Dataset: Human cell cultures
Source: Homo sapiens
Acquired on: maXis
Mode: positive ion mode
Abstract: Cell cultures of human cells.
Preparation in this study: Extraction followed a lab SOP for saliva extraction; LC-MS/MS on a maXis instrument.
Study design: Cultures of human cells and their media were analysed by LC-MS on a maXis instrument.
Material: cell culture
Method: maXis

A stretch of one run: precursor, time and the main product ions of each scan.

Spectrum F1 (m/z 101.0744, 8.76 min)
# mass, Abundance
82.940, 25
101.072, 100

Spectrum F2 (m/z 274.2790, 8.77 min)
# mass, Abundance
102.093, 90
151.941, 56
215.123, 89
219.102, 20
231.108, 75
254.244, 99
257.254, 100

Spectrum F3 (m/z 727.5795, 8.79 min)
# mass, Abundance
122.934, 45
125.036, 55
127.122, 45
136.076, 63
165.170, 66
171.076, 36
190.884, 42
193.195, 39
213.175, 40
350.997, 33
357.215, 39
359.216, 100
369.346, 77
397.985, 34
426.948, 43
486.289, 49
498.291, 33
499.314, 36
521.351, 40
530.609, 45
571.485, 59
593.582, 40
593.622, 42
615.583, 38
666.622, 46
692.800, 36
725.497, 55
725.534, 68

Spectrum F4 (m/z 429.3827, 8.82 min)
# mass, Abundance
80.026, 35
84.052, 25
111.123, 24
121.104, 33
163.110, 27
165.090, 100
166.084, 24
177.090, 27
179.075, 18
187.148, 23
191.101, 26
193.122, 29
199.109, 22
219.177, 20
219.904, 11
247.171, 44
247.205, 38
258.061, 24
260.898, 33
312.305, 29
356.323, 26
386.271, 42
393.239, 20
393.298, 16
395.206, 17
409.379, 19
413.349, 28
427.326, 30

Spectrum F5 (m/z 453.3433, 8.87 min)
# mass, Abundance
142.933, 41
185.153, 42
187.037, 100
252.043, 34
254.966, 48
284.813, 30
307.183, 29
308.191, 28
337.261, 60
431.299, 22
451.198, 29
451.545, 12

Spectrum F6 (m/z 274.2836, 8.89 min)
# mass, Abundance
106.087, 59
146.941, 100
201.102, 68
231.065, 44

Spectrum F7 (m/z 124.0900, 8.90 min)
# mass, Abundance
123.056, 2
123.092, 11
123.964, 2
124.037, 2
124.088, 100

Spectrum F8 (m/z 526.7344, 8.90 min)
# mass, Abundance
151.011, 28
168.036, 15
169.056, 26
180.075, 20
188.051, 17
190.901, 100
192.904, 14
202.075, 17
283.253, 12
293.138, 15
314.842, 7
341.175, 18
355.253, 15
358.824, 22
411.089, 12
469.237, 26
480.873, 5
487.403, 19
495.310, 18
495.551, 5
523.606, 18
524.368, 30

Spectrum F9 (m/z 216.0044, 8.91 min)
# mass, Abundance
90.975, 100
159.116, 82
177.110, 68
206.837, 14

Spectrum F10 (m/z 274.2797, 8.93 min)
# mass, Abundance
80.947, 8
106.082, 12
107.966, 19
144.137, 15
213.130, 18
215.999, 15
231.262, 10
274.277, 100

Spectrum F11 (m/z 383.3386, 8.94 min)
# mass, Abundance
81.070, 100
151.040, 37
160.040, 64
163.117, 56
163.898, 21
182.887, 20
188.905, 40
207.136, 57
214.097, 73
216.005, 76
224.097, 36
231.149, 35
233.088, 61
239.094, 47
247.247, 17
253.194, 35
255.099, 43
359.817, 36
365.291, 45

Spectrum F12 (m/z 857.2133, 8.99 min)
# mass, Abundance
149.050, 6
175.035, 5
175.139, 7
248.067, 4
269.994, 4
284.814, 5
285.034, 7
301.057, 6
302.058, 4
341.034, 4
356.066, 5
362.032, 4
371.103, 14
372.098, 8
373.101, 5
374.088, 5
397.078, 4
412.320, 4
415.216, 4
431.087, 7
446.153, 5
447.110, 4
522.075, 4
679.600, 4
853.258, 7
854.681, 5
855.204, 100
857.207, 81

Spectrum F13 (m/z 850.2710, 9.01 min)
# mass, Abundance
223.068, 13
235.985, 12
266.988, 12
285.004, 13
297.083, 33
298.087, 12
299.058, 15
341.030, 19
343.011, 9
355.070, 61
356.072, 20
356.134, 12
357.075, 10
359.025, 25
360.031, 15
371.105, 100
372.103, 20
373.091, 19
375.095, 11
415.021, 10
429.092, 19
445.122, 44
446.128, 18
447.120, 15
504.122, 13
526.771, 11
808.009, 31
809.007, 11

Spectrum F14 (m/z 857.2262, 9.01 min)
# mass, Abundance
123.039, 6
173.077, 5
179.067, 7
207.032, 7
221.110, 5
262.102, 5
268.986, 5
295.882, 6
336.793, 5
357.081, 5
373.082, 6
417.071, 7
418.791, 7
426.792, 5
445.127, 7
448.117, 5
473.217, 4
488.899, 7
601.526, 4
617.488, 6
660.344, 6
673.504, 4
687.525, 6
741.555, 5
821.145, 5
854.227, 5
854.517, 5
855.205, 100

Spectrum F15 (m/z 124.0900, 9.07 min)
# mass, Abundance
105.956, 2
124.088, 100

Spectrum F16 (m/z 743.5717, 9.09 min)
# mass, Abundance
117.095, 14
155.171, 16
162.050, 15
181.078, 20
191.068, 23
258.816, 15
259.137, 15
266.078, 24
284.822, 15
321.113, 13
372.937, 15
373.196, 30
375.211, 27
375.239, 24
376.214, 13
379.190, 21
429.083, 14
455.953, 16
523.337, 12
527.931, 13
641.434, 12
644.534, 17
679.458, 13
705.564, 12
739.566, 24
741.521, 37
741.556, 59
743.562, 100

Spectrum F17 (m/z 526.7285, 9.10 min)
# mass, Abundance
190.901, 100
203.052, 16
216.064, 19
275.108, 8
296.291, 19
336.008, 5
336.224, 19
357.946, 22
401.236, 17
507.256, 5
511.298, 12
520.078, 9
523.146, 6
523.618, 35
524.372, 15
524.595, 4
524.627, 17

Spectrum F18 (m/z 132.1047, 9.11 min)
# mass, Abundance
86.099, 47
87.096, 14
132.103, 100

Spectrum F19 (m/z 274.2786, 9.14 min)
# mass, Abundance
137.057, 100
173.982, 51
215.102, 80
237.220, 73

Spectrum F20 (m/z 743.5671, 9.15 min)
# mass, Abundance
183.182, 17
195.967, 15
216.005, 12
218.087, 16
251.129, 20
254.820, 15
266.993, 11
271.110, 15
311.300, 11
342.765, 14
373.192, 17
375.215, 28
407.742, 12
411.094, 11
414.668, 12
424.724, 13
437.181, 15
452.831, 14
495.275, 15
510.978, 12
520.472, 12
643.545, 15
665.551, 14
686.069, 19
690.576, 18
739.496, 18
740.603, 11
743.560, 100

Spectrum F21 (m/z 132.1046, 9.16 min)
# mass, Abundance
86.098, 29
132.105, 100

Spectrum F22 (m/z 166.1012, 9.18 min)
# mass, Abundance
120.079, 77
124.056, 100
124.090, 73
125.112, 92
148.095, 72

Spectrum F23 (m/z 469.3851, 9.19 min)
# mass, Abundance
95.086, 60
173.985, 47
215.993, 54
248.079, 72
270.163, 17
295.894, 87
301.871, 28
350.991, 29
351.219, 52
413.227, 100
424.252, 20
424.653, 22
425.334, 43
437.190, 52
451.342, 57
464.097, 23

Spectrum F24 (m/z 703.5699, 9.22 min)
# mass, Abundance
95.088, 7
201.060, 5
227.015, 4
269.103, 5
293.137, 4
302.208, 6
319.227, 10
333.202, 14
335.219, 38
336.223, 8
337.240, 4
347.225, 5
368.799, 4
369.344, 11
371.100, 5
372.157, 4
372.942, 4
373.096, 5
379.289, 6
407.292, 6
471.429, 6
539.032, 4
579.988, 6
645.372, 6
700.536, 5
701.478, 6
701.559, 13
703.561, 100

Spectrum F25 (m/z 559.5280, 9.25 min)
# mass, Abundance
192.901, 90
217.005, 84
248.854, 72
317.886, 73
341.941, 100
367.329, 24
407.290, 85
413.288, 76
417.251, 46
475.833, 68
495.256, 91
517.319, 46
538.520, 85
557.400, 49

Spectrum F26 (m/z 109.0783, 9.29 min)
# mass, Abundance
100.505, 5
109.079, 100

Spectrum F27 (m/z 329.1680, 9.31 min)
# mass, Abundance
127.105, 45
158.062, 15
286.138, 65
294.244, 70
310.134, 65
312.347, 67
327.093, 100

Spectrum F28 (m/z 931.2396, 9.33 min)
# mass, Abundance
223.069, 9
226.050, 12
266.998, 16
268.984, 11
285.012, 10
300.075, 12
302.072, 12
326.968, 14
342.035, 9
343.012, 11
356.068, 27
357.048, 9
359.060, 12
360.027, 12
371.100, 41
372.100, 15
404.194, 9
431.081, 15
432.086, 9
446.143, 15
516.659, 10
775.660, 10
815.691, 10
867.182, 9
894.206, 14
929.219, 100
929.493, 10
929.726, 10

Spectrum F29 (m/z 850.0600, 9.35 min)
# mass, Abundance
211.136, 11
223.095, 16
238.960, 8
239.010, 11
259.939, 11
281.206, 7
321.252, 10
324.930, 12
352.163, 13
371.102, 15
371.955, 9
385.342, 11
411.243, 9
422.207, 13
432.198, 8
461.971, 12
465.170, 10
471.404, 7
606.512, 8
676.996, 10
782.020, 9
807.997, 100
809.000, 30
847.557, 20
847.641, 10
847.712, 13
848.508, 7
850.061, 38

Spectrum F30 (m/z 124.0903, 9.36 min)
# mass, Abundance
123.090, 13
124.090, 100

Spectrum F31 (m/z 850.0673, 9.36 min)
# mass, Abundance
193.081, 10
212.048, 8
245.937, 7
247.922, 7
254.964, 9
256.954, 9
285.018, 9
299.066, 6
299.933, 8
303.181, 7
303.813, 11
317.925, 12
320.934, 8
323.142, 8
355.061, 8
430.157, 7
445.116, 6
544.935, 6
563.956, 9
637.175, 6
675.961, 13
676.432, 11
799.675, 7
808.007, 100
809.009, 22
811.010, 7
847.682, 12
850.071, 31

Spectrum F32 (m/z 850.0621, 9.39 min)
# mass, Abundance
239.090, 12
285.006, 10
297.909, 7
299.928, 10
309.048, 10
316.991, 11
355.070, 16
357.958, 8
359.026, 7
367.217, 10
370.363, 7
373.082, 7
403.135, 6
472.964, 8
505.300, 14
511.214, 8
563.970, 6
655.962, 10
689.486, 9
696.013, 9
704.555, 9
726.761, 7
792.597, 7
808.011, 100
809.015, 11
846.692, 10
847.693, 8
850.051, 42

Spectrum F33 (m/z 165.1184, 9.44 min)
# mass, Abundance
124.088, 100

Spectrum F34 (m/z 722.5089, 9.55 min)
# mass, Abundance
176.147, 8
251.050, 9
309.278, 6
327.077, 6
357.197, 13
358.189, 6
369.359, 5
383.139, 13
437.339, 5
439.199, 26
440.203, 9
495.270, 46
496.260, 11
497.270, 6
535.346, 6
551.334, 26
552.345, 10
607.385, 20
608.388, 25
663.451, 69
664.458, 27
664.530, 8
665.464, 12
685.432, 100
719.548, 6
719.598, 5
720.581, 6
720.636, 6

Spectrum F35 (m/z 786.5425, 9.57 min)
# mass, Abundance
113.072, 3
122.074, 3
123.092, 9
124.088, 100
125.080, 12
125.103, 3
126.087, 3
126.104, 7
127.088, 4
127.108, 3
203.892, 2
236.243, 2
361.157, 2
415.207, 3
419.212, 2
459.339, 3
495.274, 3
497.267, 2
534.399, 2
552.323, 3
560.496, 3
589.474, 2
607.385, 2
663.446, 12
664.465, 3
686.437, 3
730.501, 2
783.560, 3

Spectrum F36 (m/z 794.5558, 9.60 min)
# mass, Abundance
129.106, 23
130.160, 14
132.077, 17
135.092, 23
136.061, 17
171.081, 21
191.030, 19
219.065, 19
235.098, 23
327.112, 14
328.090, 15
373.105, 19
383.146, 52
410.990, 22
439.217, 55
495.261, 48
497.271, 17
510.994, 14
523.093, 14
541.327, 15
551.317, 20
552.330, 18
588.970, 14
607.388, 22
608.404, 17
663.449, 100
663.612, 14
664.460, 35

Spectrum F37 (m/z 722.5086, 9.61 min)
# mass, Abundance
161.127, 9
189.123, 7
259.060, 8
303.245, 8
319.216, 8
327.084, 17
345.925, 7
357.207, 18
383.141, 14
391.222, 9
439.194, 13
439.227, 18
495.270, 21
496.272, 23
497.285, 6
543.951, 6
551.272, 6
551.324, 47
552.330, 10
552.378, 7
552.631, 9
574.464, 11
607.401, 24
663.465, 34
664.450, 34
685.305, 9
685.444, 100
722.518, 8

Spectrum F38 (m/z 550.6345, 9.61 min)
# mass, Abundance
82.946, 3
87.978, 4
174.991, 5
221.064, 4
223.061, 4
284.812, 3
295.104, 1
298.338, 5
308.077, 4
313.091, 6
315.184, 5
319.228, 4
331.917, 2
361.168, 2
371.239, 6
407.292, 3
419.987, 5
432.160, 2
433.376, 3
493.250, 4
494.262, 4
543.873, 2
544.914, 1
547.300, 2
548.376, 2
550.628, 100

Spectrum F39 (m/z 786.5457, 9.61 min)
# mass, Abundance
83.085, 24
123.092, 8
124.089, 100
125.082, 40
126.106, 15
127.092, 16
254.103, 9
300.896, 7
373.076, 12
399.188, 12
425.810, 15
440.205, 13
453.282, 8
462.883, 10
503.229, 9
621.966, 9
641.490, 10
665.425, 11
704.465, 9
722.583, 8
725.634, 12
727.549, 14
728.599, 9
765.639, 9
782.210, 12
783.408, 13
783.548, 17
784.539, 16

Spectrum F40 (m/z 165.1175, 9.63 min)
# mass, Abundance
124.087, 59
165.114, 100

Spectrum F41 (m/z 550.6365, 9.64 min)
# mass, Abundance
123.053, 77
173.992, 56
191.850, 14
211.104, 45
212.025, 46
213.080, 48
215.993, 62
217.113, 46
223.145, 56
250.126, 50
266.298, 56
283.967, 47
284.283, 40
296.321, 41
298.349, 100
317.894, 49
318.874, 17
391.138, 44
431.151, 64
489.899, 38
509.424, 48
516.015, 35
548.832, 75
549.055, 42

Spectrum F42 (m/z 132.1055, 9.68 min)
# mass, Abundance
86.096, 90
132.103, 100

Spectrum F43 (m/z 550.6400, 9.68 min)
# mass, Abundance
173.989, 35
191.004, 8
197.079, 33
206.088, 29
235.036, 9
244.987, 34
295.910, 33
296.333, 35
298.345, 100
299.353, 16
306.245, 28
317.202, 28
333.911, 20
371.082, 37
406.651, 14
423.891, 22
430.266, 17
430.311, 20
493.770, 35
511.211, 17
525.602, 20
528.485, 24
545.965, 28

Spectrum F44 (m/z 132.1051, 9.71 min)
# mass, Abundance
86.097, 48
132.105, 100

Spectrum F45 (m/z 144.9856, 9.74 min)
# mass, Abundance
85.039, 20
103.957, 98
104.047, 20
121.966, 100
122.852, 6
131.964, 40

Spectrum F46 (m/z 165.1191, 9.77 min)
# mass, Abundance
120.084, 100
126.830, 22

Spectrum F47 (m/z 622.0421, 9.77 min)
# mass, Abundance
176.062, 44
190.904, 69
216.005, 56
228.915, 45
234.149, 48
244.929, 53
247.930, 41
264.279, 70
266.279, 42
282.287, 40
306.817, 54
311.313, 65
312.292, 86
317.868, 47
350.946, 45
373.968, 60
377.170, 53
413.776, 54
413.988, 100
444.894, 42
478.006, 94
482.966, 51
520.030, 71
540.008, 58
558.003, 61
562.474, 58
574.366, 42
619.494, 41

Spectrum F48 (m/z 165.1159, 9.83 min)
# mass, Abundance
79.114, 71
94.065, 100
120.082, 59
123.045, 49
124.093, 75
148.054, 50
149.083, 52

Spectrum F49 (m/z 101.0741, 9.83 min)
# mass, Abundance
83.090, 10
93.958, 4
101.073, 100

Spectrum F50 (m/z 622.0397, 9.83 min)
# mass, Abundance
101.069, 7
197.081, 5
208.966, 9
227.903, 5
228.909, 6
246.931, 6
262.252, 6
264.262, 9
268.937, 6
269.938, 7
285.127, 5
287.953, 6
289.940, 15
302.988, 6
306.949, 6
306.975, 6
358.083, 5
358.363, 8
393.973, 7
419.108, 5
450.874, 7
476.011, 5
539.991, 6
558.016, 7
599.989, 5
604.598, 7
619.381, 5
622.031, 100

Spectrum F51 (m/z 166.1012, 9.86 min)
# mass, Abundance
124.087, 100
149.099, 40
153.807, 23
